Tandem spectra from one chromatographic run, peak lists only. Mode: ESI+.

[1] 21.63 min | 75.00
mass/charge: 72.080, 70.065, 69.044, 65.039, 61.029, 60.046, 59.049, 55.054, 53.039, 53.002
norm. int.: 7, 6, 9, 6, 16, 9, 100, 6, 11, 16

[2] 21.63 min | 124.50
mass/charge: 122.097, 121.030, 118.086, 108.077, 91.053, 77.039, 73.064, 72.080, 65.039, 59.049
norm. int.: 23, 24, 75, 29, 19, 27, 42, 23, 37, 100

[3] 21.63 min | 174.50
mass/charge: 170.095, 163.037, 158.154, 158.095, 149.024, 135.102, 135.044, 102.091, 93.064, 73.065
norm. int.: 14, 14, 100, 22, 40, 20, 13, 16, 14, 20

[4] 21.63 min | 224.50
mass/charge: 220.181, 219.174, 206.160, 205.159, 177.125, 175.144, 149.022, 145.101, 93.069, 81.068
norm. int.: 28, 17, 17, 100, 15, 16, 64, 16, 16, 15

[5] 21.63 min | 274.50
mass/charge: 270.282, 256.300, 251.200, 205.087, 150.027, 149.024, 95.085, 81.069, 67.054, 57.070
norm. int.: 6, 6, 3, 6, 18, 100, 4, 5, 4, 4

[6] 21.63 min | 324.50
mass/charge: 313.276, 312.362, 311.262, 305.249, 304.300, 291.235, 281.247, 279.233, 151.100, 57.070
norm. int.: 25, 100, 27, 19, 39, 21, 16, 23, 24, 16

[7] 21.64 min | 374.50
mass/charge: 365.185, 363.308, 355.074, 343.274, 338.345, 333.299, 195.124, 149.024, 133.088, 129.056
norm. int.: 27, 25, 20, 20, 32, 26, 48, 100, 31, 21

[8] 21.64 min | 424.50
mass/charge: 421.340, 417.333, 415.344, 413.342, 405.344, 403.333, 401.338, 391.324, 387.325, 385.311
norm. int.: 93, 62, 91, 46, 100, 98, 74, 47, 77, 60

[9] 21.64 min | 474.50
mass/charge: 467.375, 465.365, 463.351, 457.363, 449.364, 447.346, 431.354, 413.344, 389.343, 223.171
norm. int.: 80, 69, 69, 63, 100, 70, 86, 67, 89, 61

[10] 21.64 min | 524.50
mass/charge: 521.418, 519.404, 517.387, 515.372, 507.344, 506.334, 505.330, 503.406, 502.398, 501.394
norm. int.: 35, 60, 44, 31, 51, 27, 66, 61, 43, 100

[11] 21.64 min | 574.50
mass/charge: 561.410, 560.395, 559.388, 558.364, 557.361, 555.347, 553.386, 552.392, 551.370, 550.629
norm. int.: 52, 42, 100, 39, 94, 42, 37, 38, 53, 49

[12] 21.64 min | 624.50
mass/charge: 621.405, 619.473, 617.463, 615.443, 610.181, 609.450, 607.437, 605.426, 603.407, 601.384
norm. int.: 70, 62, 70, 100, 66, 60, 67, 84, 65, 66

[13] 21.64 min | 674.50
mass/charge: 665.422, 663.439, 659.409, 657.434, 655.392, 653.401, 651.447, 650.445, 545.310, 184.074
norm. int.: 25, 36, 27, 30, 22, 22, 39, 23, 35, 100

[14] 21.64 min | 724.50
mass/charge: 715.477, 714.499, 713.494, 707.503, 703.567, 702.567, 701.562, 680.444, 185.077, 184.075
norm. int.: 8, 8, 10, 6, 22, 52, 100, 16, 10, 79

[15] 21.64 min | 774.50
mass/charge: 772.569, 765.524, 762.575, 761.541, 760.573, 758.552, 753.495, 751.524, 750.560, 184.073
norm. int.: 100, 38, 38, 53, 50, 40, 33, 35, 39, 69

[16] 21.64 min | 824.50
mass/charge: 817.566, 815.560, 814.549, 813.565, 810.534, 809.542, 802.596, 575.507, 549.481, 184.075
norm. int.: 20, 58, 100, 37, 28, 25, 19, 19, 19, 22

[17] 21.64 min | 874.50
mass/charge: 874.495, 869.562, 859.524, 855.565, 854.551, 853.552, 852.532, 600.508, 599.499, 575.500
norm. int.: 46, 46, 47, 68, 38, 75, 41, 37, 100, 60

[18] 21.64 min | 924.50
mass/charge: 922.488, 917.609, 915.407, 912.552, 911.606, 911.443, 903.581, 902.599, 627.539, 625.510
norm. int.: 64, 54, 59, 60, 100, 57, 56, 74, 53, 84

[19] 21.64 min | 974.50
mass/charge: 971.632, 968.640, 957.654, 955.652, 557.363, 533.383, 527.311, 507.356, 505.332, 503.318
norm. int.: 71, 68, 98, 100, 70, 80, 82, 77, 89, 78

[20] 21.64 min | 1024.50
mass/charge: 1022.731, 1019.612, 1018.648, 1013.669, 1011.694, 1006.654, 1003.656, 575.380, 571.334, 559.395
norm. int.: 97, 74, 67, 65, 67, 67, 68, 69, 76, 100

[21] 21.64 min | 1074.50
mass/charge: 1069.591, 1068.675, 1067.627, 1065.766, 1064.596, 1063.683, 1063.618, 1061.662, 1053.651, 1052.663
norm. int.: 51, 43, 94, 74, 100, 42, 43, 60, 55, 59

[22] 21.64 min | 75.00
mass/charge: 70.065, 69.043, 65.039, 61.043, 61.028, 60.047, 59.048, 58.067, 53.037, 53.000
norm. int.: 5, 11, 7, 4, 7, 19, 100, 5, 8, 17

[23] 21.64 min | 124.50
mass/charge: 122.096, 121.028, 118.085, 108.080, 93.058, 77.038, 73.064, 65.037, 59.049, 58.064
norm. int.: 32, 34, 81, 29, 24, 29, 58, 44, 100, 42

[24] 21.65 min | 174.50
mass/charge: 170.096, 163.124, 163.042, 158.154, 158.095, 149.023, 135.098, 135.045, 102.090, 73.064
norm. int.: 13, 13, 15, 100, 15, 50, 26, 13, 15, 20

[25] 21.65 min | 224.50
mass/charge: 220.182, 219.178, 217.107, 205.160, 177.128, 163.150, 149.023, 145.100, 133.101, 93.068
norm. int.: 29, 23, 16, 100, 19, 19, 73, 16, 20, 24

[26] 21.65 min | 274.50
mass/charge: 270.281, 256.302, 205.087, 150.028, 149.025, 121.029, 95.087, 81.071, 57.071
norm. int.: 6, 5, 7, 11, 100, 4, 3, 4, 3

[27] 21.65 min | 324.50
mass/charge: 313.369, 313.272, 312.363, 311.260, 304.300, 289.274, 281.240, 279.233, 151.099, 89.059
norm. int.: 23, 26, 100, 50, 33, 22, 23, 54, 38, 24

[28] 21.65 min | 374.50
mass/charge: 371.318, 365.182, 361.303, 355.073, 338.346, 333.296, 195.127, 151.097, 149.024, 133.090
norm. int.: 28, 20, 23, 25, 25, 23, 29, 19, 100, 24

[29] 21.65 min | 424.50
mass/charge: 421.346, 417.332, 415.352, 413.341, 405.343, 403.341, 401.343, 389.343, 387.325, 385.313
norm. int.: 70, 61, 49, 50, 100, 87, 77, 47, 70, 55

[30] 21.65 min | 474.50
mass/charge: 467.375, 465.366, 463.345, 457.364, 449.362, 447.349, 431.354, 413.345, 389.343, 223.170
norm. int.: 84, 62, 74, 60, 98, 69, 100, 69, 78, 66

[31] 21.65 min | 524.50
mass/charge: 521.418, 520.406, 519.405, 517.389, 515.372, 507.353, 505.330, 503.409, 502.399, 501.395
norm. int.: 37, 33, 62, 40, 38, 49, 66, 62, 43, 100

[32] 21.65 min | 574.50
mass/charge: 561.408, 560.392, 559.387, 558.364, 557.362, 555.347, 553.391, 552.390, 551.369, 550.627
norm. int.: 69, 40, 100, 51, 86, 36, 30, 36, 50, 45

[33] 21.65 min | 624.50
mass/charge: 619.481, 617.465, 615.453, 611.189, 610.189, 607.445, 605.438, 603.409, 355.073, 279.235
norm. int.: 88, 67, 75, 60, 100, 57, 64, 69, 69, 60

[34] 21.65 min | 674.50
mass/charge: 669.395, 664.441, 663.438, 661.408, 659.404, 657.433, 651.454, 650.449, 545.309, 184.074
norm. int.: 22, 24, 47, 25, 32, 32, 38, 28, 29, 100

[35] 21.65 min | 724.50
mass/charge: 713.502, 704.560, 703.571, 702.567, 701.563, 681.455, 680.449, 664.473, 185.078, 184.075
norm. int.: 7, 7, 18, 52, 100, 5, 10, 6, 10, 82

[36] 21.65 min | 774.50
mass/charge: 772.564, 771.509, 767.516, 761.581, 760.561, 757.530, 755.528, 754.506, 753.483, 184.073
norm. int.: 100, 44, 48, 60, 46, 60, 45, 45, 55, 67

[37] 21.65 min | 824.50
mass/charge: 816.555, 815.551, 814.558, 812.542, 811.538, 810.531, 804.545, 802.589, 575.502, 184.072
norm. int.: 34, 65, 100, 48, 45, 34, 28, 25, 25, 24

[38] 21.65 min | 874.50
mass/charge: 871.551, 869.564, 866.576, 859.533, 855.536, 853.524, 852.514, 600.507, 599.503, 575.496
norm. int.: 50, 45, 42, 44, 53, 61, 50, 47, 100, 54

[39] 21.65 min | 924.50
mass/charge: 920.478, 919.473, 917.418, 911.450, 910.607, 909.552, 906.267, 902.554, 901.537, 625.531
norm. int.: 84, 78, 66, 71, 100, 77, 77, 97, 85, 72

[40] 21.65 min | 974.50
mass/charge: 961.629, 955.635, 954.622, 543.274, 531.353, 527.307, 525.286, 521.239, 517.267, 489.358
norm. int.: 76, 70, 100, 92, 78, 86, 79, 86, 71, 72

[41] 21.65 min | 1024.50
mass/charge: 1022.763, 1019.590, 1017.597, 1015.439, 1010.644, 1008.649, 1007.556, 1003.604, 1002.682, 557.349
norm. int.: 100, 72, 66, 60, 56, 56, 60, 79, 56, 57

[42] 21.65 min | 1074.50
mass/charge: 1071.608, 1068.668, 1066.616, 1065.646, 1063.636, 1061.705, 1053.701, 1052.591, 739.516, 635.300
norm. int.: 100, 76, 53, 52, 47, 55, 58, 54, 60, 45

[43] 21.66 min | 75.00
mass/charge: 70.065, 69.045, 65.038, 61.028, 60.048, 59.049, 58.064, 53.038, 53.001, 51.021
norm. int.: 11, 23, 4, 5, 18, 100, 6, 12, 22, 6

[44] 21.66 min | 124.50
mass/charge: 122.096, 118.086, 108.080, 93.055, 77.039, 73.065, 72.081, 65.039, 59.049, 58.065
norm. int.: 42, 87, 29, 27, 31, 52, 35, 41, 100, 50

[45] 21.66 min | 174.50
mass/charge: 159.154, 158.153, 158.091, 157.090, 150.026, 149.022, 135.101, 102.090, 91.054, 73.063
norm. int.: 11, 100, 20, 13, 13, 30, 16, 15, 13, 21

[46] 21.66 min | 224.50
mass/charge: 220.180, 219.172, 207.173, 206.163, 205.157, 163.146, 149.022, 119.085, 93.069, 91.053
norm. int.: 55, 20, 18, 25, 100, 23, 66, 20, 20, 23

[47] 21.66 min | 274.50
mass/charge: 270.282, 256.300, 205.086, 150.026, 149.023, 121.027, 95.085, 81.069, 57.070
norm. int.: 5, 4, 6, 16, 100, 4, 3, 3, 4

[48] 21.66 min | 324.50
mass/charge: 313.365, 313.272, 312.361, 311.257, 305.248, 304.304, 301.142, 279.234, 151.096, 147.079
norm. int.: 24, 30, 100, 32, 23, 31, 22, 23, 21, 21

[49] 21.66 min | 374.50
mass/charge: 371.312, 365.179, 355.217, 338.339, 333.295, 259.189, 195.124, 151.097, 149.024, 133.093
norm. int.: 23, 24, 21, 32, 23, 20, 21, 23, 100, 29

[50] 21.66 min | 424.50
mass/charge: 421.341, 419.321, 415.341, 413.341, 405.343, 403.344, 401.343, 389.340, 387.326, 385.310
norm. int.: 84, 42, 55, 47, 100, 72, 67, 49, 68, 39

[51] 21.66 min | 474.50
mass/charge: 467.374, 465.365, 463.345, 457.360, 449.365, 431.355, 413.343, 403.357, 389.343, 223.170
norm. int.: 85, 82, 76, 58, 100, 95, 62, 60, 81, 65

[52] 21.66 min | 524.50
mass/charge: 521.418, 519.403, 517.388, 515.371, 513.354, 507.344, 505.329, 503.407, 502.399, 501.395
norm. int.: 41, 63, 40, 41, 34, 49, 72, 69, 40, 100

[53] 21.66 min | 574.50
mass/charge: 561.409, 560.390, 559.389, 558.369, 557.364, 555.349, 552.395, 551.370, 550.630, 519.407
norm. int.: 54, 38, 100, 33, 81, 33, 36, 44, 50, 29

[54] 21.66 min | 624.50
mass/charge: 621.417, 619.477, 618.462, 617.457, 615.451, 613.441, 611.188, 610.187, 605.434, 603.415
norm. int.: 63, 73, 52, 75, 100, 57, 56, 73, 68, 87

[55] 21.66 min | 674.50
mass/charge: 669.408, 667.426, 665.438, 663.443, 659.409, 657.431, 651.448, 650.441, 545.313, 184.075
norm. int.: 25, 28, 26, 37, 26, 26, 47, 27, 28, 100

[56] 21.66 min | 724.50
mass/charge: 713.487, 704.558, 703.570, 702.564, 701.559, 701.419, 681.441, 680.436, 185.077, 184.073
norm. int.: 8, 7, 21, 55, 100, 7, 6, 9, 9, 78

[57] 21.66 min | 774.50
mass/charge: 772.570, 772.522, 771.525, 770.525, 762.564, 761.564, 759.485, 757.492, 755.491, 184.071
norm. int.: 100, 66, 92, 56, 58, 100, 74, 58, 63, 86

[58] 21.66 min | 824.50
mass/charge: 815.566, 814.565, 813.550, 812.585, 811.574, 811.495, 805.541, 804.608, 575.504, 184.075
norm. int.: 71, 100, 36, 23, 23, 25, 37, 21, 28, 27

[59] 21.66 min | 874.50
mass/charge: 874.491, 871.580, 860.549, 859.533, 857.534, 854.524, 853.532, 600.501, 599.504, 575.501
norm. int.: 65, 47, 32, 41, 59, 41, 56, 48, 100, 62

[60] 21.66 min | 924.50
mass/charge: 921.497, 919.484, 913.554, 912.607, 911.614, 911.481, 910.623, 909.522, 907.518, 625.527
norm. int.: 100, 52, 70, 56, 49, 60, 89, 60, 61, 57

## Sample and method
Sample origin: Homo sapiens
Acquired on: TripleTOF 5600+
Run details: method: SWATH positive mode; clinical group: NASH with hepatocellular carcinoma; material: serum
Dataset: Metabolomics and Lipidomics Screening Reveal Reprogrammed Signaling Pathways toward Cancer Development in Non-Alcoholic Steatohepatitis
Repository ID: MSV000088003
